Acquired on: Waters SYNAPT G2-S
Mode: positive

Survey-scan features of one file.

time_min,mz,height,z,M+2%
2.93,259.165,1.1e3,-,-
2.93,259.074,8.0e2,-,-
2.93,334.338,7.4e2,-,-
2.93,311.169,6.9e2,-,-
2.93,269.094,4.9e2,-,-
2.93,346.221,4.1e2,-,-
2.95,225.123,1.2e3,-,-
2.95,279.093,7.9e2,-,-
2.95,182.081,7.6e2,-,-
2.95,220.059,6.0e2,-,-
2.95,221.128,4.7e2,-,-
2.96,322.175,5.9e2,-,-
2.96,274.164,5.8e2,-,-
2.96,296.147,5.4e2,-,-
2.96,290.161,4.1e2,-,-
2.99,256.154,1.8e3,-,-
2.99,283.111,1.6e3,-,-
2.99,224.128,1.2e3,-,-
2.99,252.134,1.1e3,-,-
2.99,263.085,9.4e2,-,-
2.99,238.144,8.6e2,-,-
2.99,302.195,8.0e2,-,-
2.99,242.138,7.5e2,-,-
2.99,225.159,7.0e2,-,-
2.99,313.127,6.8e2,-,-
2.99,187.108,6.3e2,-,-
2.99,283.128,5.9e2,-,-
2.99,360.197,5.5e2,-,-
2.99,329.153,5.5e2,-,-
2.99,223.144,5.4e2,-,-
2.99,166.050,5.1e2,-,-
2.99,321.216,4.7e2,-,-
3.01,229.155,1.9e3,-,-
3.01,195.112,1.3e3,-,-
3.01,282.144,1.1e3,-,-
3.01,319.176,6.7e2,-,-
3.01,245.150,6.4e2,-,-
3.01,296.197,5.4e2,-,-
3.01,209.092,4.8e2,-,-
3.01,189.052,4.5e2,-,-
